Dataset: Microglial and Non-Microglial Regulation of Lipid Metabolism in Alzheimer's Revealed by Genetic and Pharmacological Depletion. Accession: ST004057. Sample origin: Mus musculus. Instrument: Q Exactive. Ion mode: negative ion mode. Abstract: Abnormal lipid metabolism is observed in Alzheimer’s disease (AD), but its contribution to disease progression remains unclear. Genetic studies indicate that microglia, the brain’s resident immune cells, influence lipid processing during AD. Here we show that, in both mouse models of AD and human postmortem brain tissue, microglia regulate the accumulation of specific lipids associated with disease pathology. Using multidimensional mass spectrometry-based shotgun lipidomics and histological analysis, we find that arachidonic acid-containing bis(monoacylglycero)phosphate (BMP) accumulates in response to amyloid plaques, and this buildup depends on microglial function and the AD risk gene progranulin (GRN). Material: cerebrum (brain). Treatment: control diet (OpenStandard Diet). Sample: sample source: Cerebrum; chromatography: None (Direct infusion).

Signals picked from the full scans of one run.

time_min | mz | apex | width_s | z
3.05 | 754.572 | 1.2e4 | 16 | -
3.05 | 944.939 | 8.0e3 | 4 | -
3.06 | 974.826 | 1.4e4 | 113 | -
3.06 | 552.271 | 1.1e4 | 58 | -
3.07 | 620.944 | 1.5e4 | 45 | -
3.07 | 702.962 | 1.4e4 | 96 | -
3.07 | 551.246 | 9.1e3 | 3 | -
3.07 | 704.942 | 8.9e3 | 3 | -
3.07 | 892.424 | 8.9e3 | 6 | -
3.07 | 861.943 | 8.8e3 | 8 | -
3.07 | 846.637 | 8.6e3 | 3 | -
3.08 | 607.223 | 1.2e4 | 27 | -
3.08 | 604.948 | 9.5e3 | 22 | -
3.09 | 896.979 | 1.4e4 | 93 | -
3.09 | 982.841 | 1.3e4 | 24 | -
3.09 | 630.957 | 1.1e4 | 25 | -
3.10 | 857.929 | 1.0e4 | 8 | -
3.10 | 908.941 | 9.4e3 | 3 | -
3.10 | 800.541 | 1.0e4 | 23 | -
3.10 | 806.495 | 9.0e3 | 9 | -
3.11 | 842.545 | 1.5e4 | 15 | -
3.11 | 986.933 | 1.1e4 | 13 | -
3.11 | 879.497 | 1.1e4 | 10 | -
3.11 | 787.852 | 9.9e3 | 8 | -
3.11 | 850.926 | 8.7e3 | 2 | -
3.11 | 806.931 | 8.2e3 | 6 | -
3.12 | 806.544 | 1.4e4 | 31 | -
3.12 | 667.322 | 1.4e4 | 79 | -
3.12 | 893.427 | 1.3e4 | 12 | -
3.12 | 958.789 | 1.0e4 | 8 | -
3.13 | 751.000 | 1.4e4 | 4 | -
3.13 | 649.277 | 1.3e4 | 42 | -
3.13 | 603.270 | 1.2e4 | 18 | -
3.13 | 769.500 | 1.1e4 | 25 | -
3.13 | 760.484 | 1.0e4 | 3 | -
3.13 | 909.588 | 9.5e3 | 5 | -
3.13 | 840.563 | 9.0e3 | 9 | -
3.13 | 704.958 | 8.8e3 | 17 | -
3.13 | 922.918 | 8.6e3 | 14 | -
3.13 | 973.833 | 8.4e3 | 6 | -
3.14 | 936.838 | 1.3e4 | 64 | -
3.14 | 794.566 | 1.3e4 | 6 | -
3.14 | 724.483 | 1.2e4 | 5 | -
3.14 | 796.558 | 1.2e4 | 10 | -
3.14 | 713.371 | 1.1e4 | 9 | -
3.14 | 651.385 | 9.8e3 | 4 | -
3.14 | 600.944 | 9.5e3 | 6 | -
3.15 | 607.359 | 9.7e3 | 11 | -
3.15 | 840.932 | 9.6e3 | 17 | -
3.15 | 910.550 | 9.2e3 | 7 | -
3.15 | 872.838 | 9.1e3 | 25 | -
3.15 | 822.540 | 8.0e3 | 4 | -
3.16 | 908.942 | 1.1e4 | 5 | -
3.16 | 642.447 | 1.0e4 | 4 | -
3.16 | 818.951 | 1.0e4 | 39 | -
3.16 | 757.935 | 8.9e3 | 4 | -
3.16 | 940.925 | 8.3e3 | 6 | -
3.17 | 918.945 | 1.1e4 | 7 | -
3.18 | 551.245 | 9.1e3 | 13 | -
3.19 | 766.513 | 1.2e4 | 16 | -
3.19 | 587.305 | 1.1e4 | 3 | -
3.19 | 838.536 | 9.6e3 | 9 | -
3.19 | 601.950 | 8.5e3 | 6 | -
3.19 | 674.946 | 8.3e3 | 6 | -
3.19 | 715.267 | 7.5e3 | 5 | -
3.20 | 834.582 | 1.3e4 | 5 | -
3.20 | 678.906 | 8.9e3 | 8 | -
3.22 | 560.959 | 1.1e4 | 9 | -
3.23 | 704.942 | 1.1e4 | 8 | -
3.23 | 582.275 | 6.6e3 | 4 | -
3.24 | 724.483 | 8.9e3 | 5 | -
3.24 | 784.950 | 1.1e4 | 24 | -
3.24 | 596.998 | 7.6e3 | 4 | -
3.25 | 748.985 | 1.1e4 | 8 | -
3.25 | 793.505 | 8.9e3 | 4 | -
3.25 | 849.638 | 8.6e3 | 5 | -
3.25 | 742.441 | 8.5e3 | 4 | -
3.25 | 600.973 | 7.9e3 | 3 | -
3.26 | 924.925 | 1.2e4 | 19 | -
3.27 | 908.940 | 1.1e4 | 3 | -
3.27 | 727.506 | 8.6e3 | 5 | -
3.28 | 760.985 | 9.7e3 | 10 | -
3.28 | 961.935 | 9.3e3 | 4 | -
3.28 | 752.846 | 7.7e3 | 7 | -
3.28 | 853.843 | 7.5e3 | 8 | -
3.29 | 724.985 | 1.1e4 | 10 | -
3.29 | 725.257 | 9.1e3 | 5 | -
3.29 | 847.641 | 8.2e3 | 17 | -
3.30 | 659.444 | 1.1e4 | 11 | -
3.30 | 754.572 | 1.0e4 | 7 | -
3.30 | 736.985 | 9.7e3 | 10 | -
3.30 | 604.965 | 9.6e3 | 7 | -
3.30 | 649.385 | 9.6e3 | 4 | -
3.30 | 942.419 | 9.5e3 | 13 | -
3.30 | 769.499 | 8.6e3 | 3 | -
3.30 | 600.943 | 7.9e3 | 7 | -
3.31 | 800.929 | 1.3e4 | 20 | -
3.31 | 988.927 | 9.7e3 | 8 | -
3.31 | 630.957 | 8.8e3 | 12 | -
3.31 | 810.436 | 1.4e4 | 16 | -
